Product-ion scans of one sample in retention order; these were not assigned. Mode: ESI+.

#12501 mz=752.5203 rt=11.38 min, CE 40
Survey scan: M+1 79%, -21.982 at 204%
57.0706: 138
67.0548: 212
71.0737: 82
71.0861: 132
81.0706: 202
85.1018: 87
86.0969: 795
95.0860: 213
109.1010: 87
124.9999: 90
146.9818: 999
184.0732: 506
300.9442: 188
300.9877: 143
547.4706: 121
569.4543: 621
693.4465: 624
752.5126: 800

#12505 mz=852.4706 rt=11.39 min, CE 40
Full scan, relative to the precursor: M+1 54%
86.0969: 151
124.9379: 271
198.9754: 88
300.9172: 87
300.9771: 280
336.6943: 91
426.7734: 105
461.2050: 999
784.4747: 767

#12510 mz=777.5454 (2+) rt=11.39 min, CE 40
125.0001: 31
136.9312: 10
146.9816: 22
163.0156: 20
180.9577: 13
184.0733: 44
319.1933: 14
337.2054: 13
473.1972: 22
478.3288: 49
502.3293: 53
575.4998: 15
649.4230: 25
649.9231: 17
719.4631: 22
777.5475: 999
1052.7499: 20
1076.7528: 14

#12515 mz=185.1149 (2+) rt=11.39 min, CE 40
60.0815: 35
61.0848: 37
62.3932: 24
86.0969: 36
87.1003: 344
88.9531: 221
98.9840: 26
106.9632: 51
120.9790: 23
125.0000: 214
125.0596: 40
126.0035: 127
153.0542: 46
157.0343: 22
185.1151: 999
215.4535: 113
215.4800: 70
300.9540: 49

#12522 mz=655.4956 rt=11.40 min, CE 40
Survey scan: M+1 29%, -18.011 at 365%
81.0705: 11
91.1206: 11
281.0510: 12
300.9624: 73
319.2260: 13
375.2501: 23
581.8797: 11
592.2681: 13
594.8176: 11
655.4904: 999

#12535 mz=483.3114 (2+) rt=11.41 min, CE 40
67.0549: 502
69.0703: 541
81.0703: 581
83.0861: 382
95.0859: 445
143.0190: 468
155.0187: 967
173.0294: 565
185.0298: 385
211.0641: 406
300.9749: 572
321.2267: 935
323.2445: 374
337.2729: 485
341.2548: 415
342.1774: 999
343.1864: 807
343.6885: 389

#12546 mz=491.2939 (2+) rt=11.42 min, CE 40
90.9771: 59
95.0860: 66
97.0289: 62
98.9756: 95
110.9758: 63
158.9966: 67
170.9966: 84
214.2132: 154
319.1943: 218
321.2100: 60
337.2048: 136
339.2210: 58
350.1670: 316
350.6683: 95
351.1751: 219
351.6743: 67
355.2584: 125
491.2950: 999

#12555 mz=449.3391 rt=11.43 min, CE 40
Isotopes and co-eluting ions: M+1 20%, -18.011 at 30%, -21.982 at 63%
56.9656: 27
64.9658: 25
86.0964: 27
90.9770: 71
214.2644: 43
271.8899: 25
300.9760: 94
417.2303: 43
449.3407: 999

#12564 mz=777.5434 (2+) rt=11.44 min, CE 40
124.9999: 111
136.9312: 51
146.9817: 111
163.0155: 110
180.9572: 72
184.0734: 116
319.1941: 75
337.2047: 50
473.1969: 115
478.3284: 182
502.3289: 239
575.5035: 52
649.4219: 127
649.9247: 57
719.4610: 112
777.5457: 999
1052.7589: 74
1076.7542: 60

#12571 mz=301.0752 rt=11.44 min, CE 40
78.9034: 22
151.0750: 22
216.0140: 45
216.0509: 91
245.0785: 50
269.0646: 29
280.9513: 18
284.9914: 30
287.0061: 31
301.0779: 999

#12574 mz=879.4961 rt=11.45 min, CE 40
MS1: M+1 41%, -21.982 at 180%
124.9374: 62
142.9482: 25
215.2175: 41
215.2440: 22
268.9792: 66
286.9901: 999
305.0005: 42
437.2045: 34
461.2047: 51
879.4947: 359

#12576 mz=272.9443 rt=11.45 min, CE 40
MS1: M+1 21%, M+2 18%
90.9771: 999
204.9573: 216

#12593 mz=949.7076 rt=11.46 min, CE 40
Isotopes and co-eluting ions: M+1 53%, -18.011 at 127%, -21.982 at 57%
67.0549: 999
69.0705: 492
79.0547: 374
81.0704: 903
93.0705: 357
95.0861: 872
105.0695: 335
107.0860: 394
272.2127: 335
286.9905: 828
300.9292: 544
300.9875: 828
351.2122: 412
653.4671: 359
669.4714: 349
710.4015: 414
881.5100: 473
931.6938: 349

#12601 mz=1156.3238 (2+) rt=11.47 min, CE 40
162.9466: 72
163.0151: 195
180.9575: 127
184.0728: 144
198.0888: 76
198.9682: 96
215.4666: 156
215.4929: 100
319.1950: 100
337.2052: 69
478.3289: 221
502.3281: 323
649.4233: 91
777.5399: 400
778.0417: 361
778.5454: 139
1028.7026: 93
1156.3235: 999

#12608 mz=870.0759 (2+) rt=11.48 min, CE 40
125.0000: 220
158.9964: 68
184.0734: 999
293.0547: 92
300.9792: 100
319.1942: 186
321.2083: 112
337.2048: 136
339.2206: 126
478.3304: 78
502.3298: 146
575.4983: 71
719.3469: 67
758.5675: 130
870.0687: 566
981.5809: 79
1076.7484: 129
1078.7762: 143

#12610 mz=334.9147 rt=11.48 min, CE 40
67.0550: 35
77.0089: 27
81.0703: 31
90.9771: 304
95.0859: 31
131.0191: 38
204.9573: 24
220.9344: 74
266.9282: 40
300.9752: 27
303.2169: 337
321.2274: 999

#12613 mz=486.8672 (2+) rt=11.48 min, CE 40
90.9771: 999
136.9311: 96
154.9423: 100
203.0231: 63
220.9346: 500
282.9051: 333
288.9220: 773
300.9142: 79
300.9752: 177
319.1936: 73
337.2051: 73
350.8922: 836
418.8800: 508
448.2280: 231
448.7325: 81
455.1878: 138
455.2664: 83
473.1978: 332

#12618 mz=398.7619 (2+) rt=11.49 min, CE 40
56.9655: 114
71.0736: 67
86.0969: 393
125.0000: 132
163.0156: 149
181.0262: 36
184.0735: 51
295.1944: 41
313.2049: 97
319.1944: 999
320.1981: 180
337.2049: 564
338.2084: 95
351.2202: 45
419.2567: 45
478.3291: 702
479.3329: 165
502.3272: 41

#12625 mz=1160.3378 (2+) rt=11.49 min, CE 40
185.3677: 160
300.9477: 920
300.9894: 354
597.4768: 235
598.4815: 163
673.2656: 160
710.3200: 380
710.4396: 160
780.5529: 999
781.5553: 733
782.5636: 318
1419.9773: 166
1538.1055: 190
1539.1110: 409

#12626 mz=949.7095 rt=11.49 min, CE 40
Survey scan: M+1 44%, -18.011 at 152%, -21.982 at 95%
67.0550: 68
79.0548: 37
81.0705: 66
83.0866: 22
91.0549: 31
93.0707: 27
95.0861: 56
109.1019: 21
133.1020: 22
169.1386: 22
286.9902: 25
300.9348: 54
300.9864: 32
351.2149: 35
669.4681: 31
710.3375: 26
901.0283: 21
949.7166: 999

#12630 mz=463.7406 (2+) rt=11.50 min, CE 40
67.0549: 167
81.0705: 193
86.0969: 638
95.0860: 225
125.0001: 181
163.0155: 193
309.6235: 189
310.9153: 473
328.9263: 187
369.9887: 252
425.1523: 588
440.7378: 300
443.1628: 663
449.1501: 180
463.7408: 999
502.3291: 739
503.3325: 175
575.5029: 274

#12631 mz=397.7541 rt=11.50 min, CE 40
56.9655: 154
57.0706: 35
71.0736: 77
71.9525: 33
81.0705: 31
86.0969: 385
95.0859: 29
98.9845: 33
110.9755: 45
124.9999: 137
163.0155: 144
184.0735: 53
311.1891: 27
313.2048: 94
319.1940: 999
337.2046: 578
351.2206: 87
360.2206: 31

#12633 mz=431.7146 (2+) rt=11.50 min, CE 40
84.9602: 99
136.9311: 127
154.9416: 126
210.9677: 83
215.5595: 121
306.2789: 72
319.1946: 188
337.2047: 119
350.2362: 94
362.2365: 151
408.7116: 999
409.2131: 400
409.7145: 85
422.7084: 106
424.1923: 133
431.7140: 449
442.2021: 79
473.1965: 134

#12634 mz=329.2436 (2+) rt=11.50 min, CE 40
55.0550: 189
56.9655: 338
67.0549: 346
69.0705: 354
81.0703: 403
83.0860: 231
84.9601: 222
95.0859: 339
131.0016: 387
149.0125: 458
197.1194: 614
213.9074: 571
232.9283: 266
319.1943: 888
321.2089: 362
329.2425: 999
337.2046: 618
339.2210: 479

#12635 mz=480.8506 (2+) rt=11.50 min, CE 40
86.0969: 678
90.9771: 717
95.0858: 174
125.0000: 185
163.0158: 221
220.9342: 217
224.2375: 164
232.9284: 196
280.2638: 283
282.9046: 603
300.9717: 193
350.8924: 999
412.8625: 458
457.2222: 668
457.7244: 327
458.2178: 205
462.4663: 633
463.4692: 186

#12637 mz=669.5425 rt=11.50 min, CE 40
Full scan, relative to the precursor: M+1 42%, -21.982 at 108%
60.0448: 500
69.8845: 289
86.0972: 381
144.9527: 325
177.0907: 315
184.0729: 321
197.0240: 326
276.8048: 305
300.9598: 999
470.0058: 344
493.4777: 318
651.6508: 584

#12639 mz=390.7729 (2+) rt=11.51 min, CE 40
57.0706: 68
71.0735: 71
86.0968: 430
124.9998: 141
149.0229: 56
163.0153: 167
184.0732: 59
303.2164: 361
304.2184: 107
321.2270: 999
322.2297: 285
323.2280: 73
335.2427: 118
339.2376: 181
340.2397: 54
419.2544: 63
478.3285: 838
479.3314: 184

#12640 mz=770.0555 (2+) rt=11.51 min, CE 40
109.1016: 123
125.0000: 349
163.0158: 217
184.0735: 880
195.0049: 133
313.2740: 170
433.2325: 224
439.2227: 94
457.2314: 196
478.3287: 401
479.3320: 106
502.3287: 999
503.3329: 278
600.5055: 154
629.5493: 294
780.5484: 107
1036.7788: 128
1037.7866: 126

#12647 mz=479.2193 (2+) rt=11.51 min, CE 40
71.0736: 156
71.0862: 83
81.0705: 84
86.0969: 999
87.1002: 219
95.0860: 98
125.0000: 385
163.0155: 439
164.0190: 107
181.0264: 82
184.0736: 125
300.0848: 97
309.0895: 137
319.1948: 124
420.2592: 168
456.2169: 950
456.7187: 420
457.2233: 97

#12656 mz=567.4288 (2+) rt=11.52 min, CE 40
86.0969: 357
125.0000: 127
163.0155: 170
184.0734: 56
300.9599: 63
313.2051: 90
319.1942: 996
320.1979: 136
337.2047: 738
338.2089: 103
351.2208: 89
398.7617: 294
399.2635: 112
419.2550: 69
478.3289: 999
479.3326: 179
502.3290: 71
544.2593: 67

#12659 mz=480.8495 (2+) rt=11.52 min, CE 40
86.0969: 611
87.1003: 189
90.9771: 715
125.0000: 182
163.0155: 185
188.9185: 168
206.9289: 182
220.9339: 243
224.2373: 170
232.9280: 253
280.2643: 167
282.9048: 690
350.8926: 999
412.8630: 445
457.2226: 923
457.7247: 443
458.2175: 225
462.4668: 538

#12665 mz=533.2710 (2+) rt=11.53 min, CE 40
90.9771: 69
98.9758: 115
110.9757: 60
297.1190: 151
298.1269: 155
319.1948: 176
321.2105: 109
337.2055: 102
339.2212: 86
350.8921: 62
369.1396: 65
370.1473: 85
378.1447: 106
379.1534: 116
459.2517: 75
465.2518: 70
510.2685: 999
510.7698: 507

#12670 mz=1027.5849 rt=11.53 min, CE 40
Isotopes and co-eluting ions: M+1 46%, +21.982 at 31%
84.9598: 313
98.9761: 536
112.9911: 323
131.0014: 325
158.9967: 372
170.9966: 402
177.0082: 274
293.0542: 547
300.9428: 879
300.9982: 366
319.1949: 999
321.0509: 381
321.2132: 512
337.2039: 462
339.2200: 750
717.3370: 824
719.3531: 798
981.5876: 605

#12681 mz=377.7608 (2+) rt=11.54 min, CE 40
56.9655: 90
57.0706: 42
84.9602: 62
97.0288: 47
98.9758: 103
158.9278: 79
158.9965: 60
186.9227: 42
214.9174: 38
232.9282: 132
233.9315: 90
250.9393: 47
251.9423: 40
283.1942: 96
336.2199: 47
354.2315: 50
377.7604: 999
395.3025: 166

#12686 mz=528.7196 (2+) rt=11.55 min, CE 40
84.9602: 295
86.0969: 361
95.0857: 129
158.9277: 388
180.9572: 133
186.9226: 226
204.9335: 173
213.7250: 208
214.9176: 337
232.9280: 999
250.9385: 426
310.9154: 242
481.9354: 690
502.3299: 176
528.7187: 379
575.5026: 437
576.5045: 130
842.5203: 253

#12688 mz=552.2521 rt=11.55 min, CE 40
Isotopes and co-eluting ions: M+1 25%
84.9602: 340
104.1069: 34
158.9278: 579
176.9383: 151
186.9228: 206
204.9335: 178
214.9175: 280
222.9430: 38
232.9282: 999
246.9438: 92
250.9386: 469
264.9544: 43
300.9416: 29
376.2892: 32
394.2993: 67
506.2454: 80
524.2571: 415
552.2521: 97

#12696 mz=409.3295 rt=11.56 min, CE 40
84.9601: 327
158.9277: 556
176.9381: 119
186.9226: 245
204.9333: 145
214.9174: 350
232.9279: 999
246.9436: 76
250.9385: 408
317.1784: 88
319.1936: 106
337.2047: 75
344.8748: 99
362.8856: 392
377.2914: 110
380.8964: 228
395.3020: 280
409.3281: 498

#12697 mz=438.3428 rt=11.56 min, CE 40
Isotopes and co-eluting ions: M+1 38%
56.9655: 76
154.9420: 80
300.9557: 155
319.1934: 108
360.3138: 65
376.3061: 258
378.3215: 724
379.3231: 106
394.3175: 66
396.3322: 561
397.3351: 79
406.3152: 999
407.3194: 164
410.2719: 202
410.3470: 91
424.3267: 477
425.3287: 83
438.3435: 213

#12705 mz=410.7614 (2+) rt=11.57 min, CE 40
81.0703: 133
86.0969: 490
95.0859: 109
125.0000: 150
151.0754: 228
163.0155: 169
317.1785: 109
319.1942: 999
320.1973: 185
321.2094: 100
337.2046: 748
338.2083: 104
339.2208: 141
387.1902: 143
387.6923: 108
502.3286: 646
503.3316: 187
504.3443: 152

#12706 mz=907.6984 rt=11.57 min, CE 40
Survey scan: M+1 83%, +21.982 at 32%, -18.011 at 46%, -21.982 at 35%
67.0549: 58
69.0706: 22
79.0545: 36
81.0705: 68
86.0970: 19
93.0703: 35
95.0859: 54
100.8508: 32
100.8580: 31
107.0861: 18
131.0864: 17
217.2463: 54
217.2735: 68
300.9575: 32
333.2047: 24
585.1378: 23
862.4302: 43
907.6985: 999

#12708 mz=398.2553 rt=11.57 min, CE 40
56.9646: 148
57.0697: 36
71.0726: 81
71.9514: 33
86.0957: 373
98.9844: 37
110.9755: 52
124.9999: 144
163.0154: 149
180.9569: 33
184.0733: 56
295.1944: 30
313.2048: 87
319.1942: 999
320.1974: 92
337.2047: 575
338.2076: 52
351.2193: 44

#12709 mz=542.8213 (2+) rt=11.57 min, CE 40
84.9602: 609
158.9277: 233
186.9228: 283
204.9336: 95
213.8822: 95
213.9080: 217
214.9176: 609
232.9283: 999
250.9388: 379
282.9051: 302
362.8865: 220
380.8964: 138
412.8626: 189
474.8338: 561
492.8439: 443
511.3088: 294
529.3196: 819
547.3298: 98

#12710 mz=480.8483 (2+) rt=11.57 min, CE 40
86.0969: 373
90.9771: 293
124.9998: 120
163.0155: 118
188.9184: 234
206.9288: 242
213.4749: 212
232.9278: 171
282.9043: 282
319.1946: 120
336.8873: 135
350.8924: 415
412.8620: 205
449.1518: 168
449.3382: 146
457.2218: 999
457.7240: 387
458.2184: 282

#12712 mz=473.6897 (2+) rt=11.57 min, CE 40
84.9602: 214
158.9281: 92
186.9229: 90
214.3550: 175
214.9171: 105
232.9283: 287
238.8940: 177
250.9385: 107
256.9042: 164
319.1945: 116
348.2202: 92
350.2366: 203
362.2365: 584
362.8860: 127
380.8984: 92
473.6903: 999
585.1445: 706
586.1475: 158

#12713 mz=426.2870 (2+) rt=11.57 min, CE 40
86.0969: 620
88.9531: 206
125.0001: 201
163.0154: 232
214.4779: 268
232.9287: 147
319.1945: 999
320.1969: 170
337.2049: 744
339.2210: 180
349.2405: 216
367.2516: 214
380.2807: 266
398.2920: 792
426.2859: 887
502.3282: 187
532.3760: 696
533.3794: 235

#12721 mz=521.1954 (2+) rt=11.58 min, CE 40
81.0706: 67
84.9603: 104
86.0969: 62
95.0859: 62
232.9283: 108
274.0521: 107
313.2046: 65
319.1946: 193
337.2050: 139
456.1853: 57
465.9581: 104
475.1934: 65
498.1932: 280
498.6952: 179
507.1989: 999
507.7007: 438
508.2041: 84
575.5040: 69

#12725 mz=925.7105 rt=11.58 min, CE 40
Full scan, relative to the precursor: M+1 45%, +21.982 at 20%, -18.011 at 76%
67.0549: 64
69.0705: 24
81.0703: 60
93.0701: 49
95.0859: 63
102.8523: 26
102.8589: 21
109.1017: 31
300.9254: 36
300.9865: 57
335.2200: 25
351.2146: 23
669.4550: 28
756.5950: 22
837.6193: 42
844.6642: 23
907.7025: 51
925.7078: 999

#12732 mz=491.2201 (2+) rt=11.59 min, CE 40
69.0706: 152
81.0705: 213
95.0860: 210
98.9758: 258
110.9757: 174
158.9965: 155
170.9966: 211
214.9177: 290
232.9283: 409
319.1944: 750
337.2047: 435
339.2209: 154
350.1669: 779
350.6687: 211
351.1748: 602
362.8856: 147
468.2173: 999
468.7188: 404

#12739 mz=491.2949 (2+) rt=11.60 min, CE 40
81.0704: 115
95.0860: 87
98.9756: 96
158.9276: 72
170.9964: 86
186.9227: 79
214.9174: 144
232.9281: 196
309.0892: 77
319.1942: 346
337.2047: 200
350.1664: 342
350.6687: 78
351.1745: 246
362.8859: 87
468.2166: 560
468.7182: 261
491.2942: 999

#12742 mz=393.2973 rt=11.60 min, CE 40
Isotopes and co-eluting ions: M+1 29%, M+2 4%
56.9644: 55
84.9587: 102
97.0272: 32
98.9740: 59
158.9279: 153
158.9965: 33
176.9385: 37
186.9228: 66
204.9336: 38
214.9178: 90
215.9529: 37
232.9283: 282
250.9387: 119
283.1938: 55
366.2697: 30
377.7605: 727
378.2623: 205
393.2974: 999

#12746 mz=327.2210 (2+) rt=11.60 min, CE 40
56.9647: 143
67.0534: 37
81.0677: 31
149.0166: 34
158.9321: 31
196.1160: 47
213.7456: 88
232.9283: 78
250.9386: 34
295.1947: 215
313.2050: 999
314.2085: 94
317.1789: 138
319.1952: 79
327.2230: 161
331.2158: 316
337.2058: 51
345.2335: 30

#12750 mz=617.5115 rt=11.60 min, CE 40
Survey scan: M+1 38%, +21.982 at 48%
57.0705: 7
69.0704: 5
81.0701: 9
83.0858: 6
95.0858: 8
300.9447: 16
300.9879: 11
335.2540: 6
361.2690: 6
617.5081: 999

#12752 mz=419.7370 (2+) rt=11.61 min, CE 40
84.9603: 50
86.0969: 70
98.9758: 214
110.9756: 137
125.0001: 81
128.9861: 67
163.0156: 90
226.6035: 166
232.6037: 69
235.6091: 93
283.1943: 85
295.1935: 78
396.7342: 999
397.2357: 394
397.7369: 68
405.7394: 131
406.2410: 68
419.7369: 230

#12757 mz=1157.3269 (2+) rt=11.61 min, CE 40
162.9466: 66
163.0155: 129
180.9571: 99
184.0734: 96
198.0896: 60
198.9688: 59
300.9479: 56
319.1945: 69
337.2031: 43
478.3286: 143
502.3292: 179
503.3340: 62
777.5414: 124
778.0438: 225
778.5472: 194
779.0444: 82
1029.2018: 43
1157.3248: 999

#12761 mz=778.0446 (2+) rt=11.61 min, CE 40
125.0000: 348
136.9312: 468
154.9417: 241
163.0157: 266
180.9573: 210
184.0736: 583
192.9577: 181
210.9681: 267
319.1944: 390
337.2052: 224
455.1866: 383
473.1979: 999
478.3288: 555
502.3297: 577
649.4218: 241
649.9249: 199
778.0448: 573
1052.7584: 166

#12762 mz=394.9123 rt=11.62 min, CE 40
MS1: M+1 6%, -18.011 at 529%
56.9656: 138
84.9603: 193
97.0287: 55
98.9758: 90
158.9279: 180
158.9966: 57
186.9230: 102
204.9344: 55
214.9179: 87
232.9282: 233
250.9391: 108
283.1930: 48
297.0647: 50
363.1096: 57
366.2679: 91
378.2624: 999
378.7634: 359
379.2644: 62

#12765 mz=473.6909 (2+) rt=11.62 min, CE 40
84.9602: 271
158.9277: 232
186.9228: 214
214.9175: 290
232.9280: 664
238.8937: 193
250.9385: 234
256.9040: 129
319.1936: 102
348.2210: 100
350.2365: 206
362.2361: 547
362.8859: 298
363.2387: 102
380.8964: 194
473.6893: 999
585.1439: 641
586.1469: 144

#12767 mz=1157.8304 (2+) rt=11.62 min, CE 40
163.0157: 127
180.9573: 109
184.0737: 116
198.0896: 51
198.9675: 78
300.9458: 52
319.1939: 67
478.3300: 168
502.3297: 175
503.3353: 54
504.3439: 67
777.5445: 94
778.0446: 149
778.5496: 251
779.0480: 115
779.5564: 72
1029.2180: 80
1157.8383: 999

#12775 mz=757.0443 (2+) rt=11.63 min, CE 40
124.9999: 146
184.0733: 999
185.0770: 38
213.3257: 50
283.1945: 55
336.2209: 65
354.2313: 75
396.2419: 41
478.3291: 25
502.3293: 37
757.0426: 131

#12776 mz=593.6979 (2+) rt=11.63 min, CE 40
84.9602: 141
86.0970: 205
158.9280: 256
186.9229: 164
204.9330: 108
214.9177: 351
232.9283: 748
250.9388: 296
309.3268: 278
310.3102: 999
310.9154: 130
327.3370: 172
362.8854: 118
502.3289: 112
575.5028: 306
593.6993: 328
611.8939: 495
972.4784: 130

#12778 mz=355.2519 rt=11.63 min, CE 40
56.9655: 210
71.9524: 42
73.0474: 151
84.9604: 71
90.9769: 25
91.0579: 149
210.9220: 26
214.8386: 106
232.9286: 26
268.9789: 56
285.0095: 111
300.9523: 30
323.1862: 126
323.2256: 291
339.1196: 53
341.2016: 86
341.2367: 999
342.2404: 67

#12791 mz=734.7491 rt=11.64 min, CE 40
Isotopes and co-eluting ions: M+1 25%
56.9656: 60
84.9603: 61
86.0970: 236
125.0000: 183
158.9282: 102
184.0735: 999
186.9230: 94
204.9339: 46
214.9178: 190
232.9284: 338
250.9393: 109
283.1936: 69
336.2198: 50
354.2325: 71
362.8886: 63
473.1963: 62
474.8342: 117
492.8437: 59

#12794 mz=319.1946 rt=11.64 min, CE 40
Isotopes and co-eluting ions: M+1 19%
56.9650: 208
71.9525: 55
84.9602: 52
97.9680: 31
110.9757: 79
128.9861: 46
132.9286: 34
137.0273: 19
160.9235: 59
178.9338: 27
188.9186: 38
200.0927: 19
206.9291: 86
224.9397: 52
239.0957: 25
260.1137: 30
300.9579: 21
319.1943: 999

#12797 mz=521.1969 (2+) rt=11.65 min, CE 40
81.0705: 53
84.9602: 73
95.0859: 51
232.9285: 92
274.0520: 79
313.2049: 70
319.1947: 176
337.2047: 109
354.8712: 44
449.1281: 48
465.9610: 48
473.1302: 55
475.1920: 53
484.1969: 52
498.1927: 341
498.6942: 126
507.1988: 999
507.7006: 395

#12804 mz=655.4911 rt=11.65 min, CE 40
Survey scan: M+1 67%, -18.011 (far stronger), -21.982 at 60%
81.0701: 32
84.9599: 27
104.1071: 30
127.1087: 24
158.9279: 32
232.9274: 72
300.9808: 93
304.8581: 28
319.1929: 66
337.2046: 44
375.1991: 47
375.2501: 671
376.2509: 34
400.7864: 29
655.4871: 999

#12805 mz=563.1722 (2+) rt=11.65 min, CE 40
84.9603: 372
158.9278: 303
186.9226: 222
213.4382: 200
214.9177: 409
232.9282: 612
250.9384: 251
313.2050: 229
319.1940: 502
323.0360: 199
337.2036: 275
362.8839: 175
400.9437: 203
474.8318: 162
512.1541: 224
540.1693: 250
549.1685: 170
563.1721: 999

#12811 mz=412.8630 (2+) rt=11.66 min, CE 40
84.9602: 311
86.0969: 781
158.9278: 310
214.5587: 397
214.9177: 358
232.9281: 844
236.9210: 682
250.9389: 339
282.9048: 999
301.1405: 314
319.1942: 683
321.2098: 533
337.2039: 513
339.2204: 777
366.8793: 451
396.7346: 342
504.3442: 643
505.3484: 388

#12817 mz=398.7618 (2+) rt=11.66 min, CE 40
56.9655: 143
71.0736: 62
86.0969: 429
124.9999: 160
163.0154: 166
184.0734: 51
295.1947: 43
313.2048: 110
319.1941: 999
320.1976: 171
321.2097: 109
337.2047: 518
338.2068: 94
339.2201: 116
419.2547: 55
478.3287: 743
479.3319: 160
502.3276: 44

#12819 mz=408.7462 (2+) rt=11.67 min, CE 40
84.9602: 235
86.0969: 83
158.9278: 451
176.9384: 86
186.9228: 341
204.9334: 141
214.5001: 59
214.9176: 620
232.9282: 999
246.9437: 65
250.9387: 304
317.1787: 273
318.1812: 46
344.8750: 144
362.8858: 574
376.9015: 45
380.8966: 306
500.3132: 136

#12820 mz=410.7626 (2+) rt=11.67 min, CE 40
81.0704: 117
86.0969: 469
95.0860: 110
97.0652: 262
109.0651: 296
125.0000: 157
163.0156: 177
232.9281: 207
319.1944: 999
320.1981: 165
321.2103: 128
337.2047: 695
339.2202: 202
364.8862: 114
387.1911: 142
502.3289: 663
503.3328: 159
504.3428: 172

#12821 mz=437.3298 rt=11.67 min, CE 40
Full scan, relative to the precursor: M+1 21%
56.9656: 146
84.9603: 45
98.9760: 37
110.9756: 46
136.9309: 35
158.9278: 48
213.8557: 43
213.8819: 53
225.0428: 39
232.9280: 63
324.9560: 39
397.7368: 104
398.2375: 31
398.7304: 47
405.3040: 999
406.3084: 133
423.3146: 274
437.3334: 80

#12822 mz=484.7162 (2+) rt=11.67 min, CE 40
81.0704: 158
84.9601: 342
158.9283: 291
213.5653: 252
213.5916: 521
214.9185: 146
232.9277: 390
319.1935: 244
337.2058: 165
341.2351: 173
351.1853: 139
447.7158: 283
448.2172: 154
452.3584: 299
453.1834: 774
461.7137: 186
470.7177: 330
471.1935: 999

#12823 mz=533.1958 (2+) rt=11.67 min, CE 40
81.0703: 70
84.9602: 104
86.0970: 67
214.9181: 73
232.9279: 121
274.0515: 135
300.9714: 79
319.1944: 356
337.2050: 248
459.1764: 122
473.1235: 143
487.1917: 119
509.6884: 77
510.1931: 999
510.2690: 117
510.6944: 440
519.1986: 242
519.6993: 110

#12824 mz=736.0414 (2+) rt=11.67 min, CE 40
136.9306: 42
154.9416: 39
184.0735: 241
185.0763: 43
214.9182: 54
232.9284: 81
282.2792: 50
283.1944: 230
301.2039: 41
336.2212: 202
354.2315: 284
355.2350: 54
377.7596: 42
473.1969: 105
536.5058: 81
654.5123: 61
655.0139: 65
736.0424: 999

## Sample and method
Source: Triticum aestivum
Acquired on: Thermo Q Exactive HF-X Orbitrap
Extract: 80% methanol
Material: grain
Method: positive polarity, C18
Strain: Zhoumai 22
Sample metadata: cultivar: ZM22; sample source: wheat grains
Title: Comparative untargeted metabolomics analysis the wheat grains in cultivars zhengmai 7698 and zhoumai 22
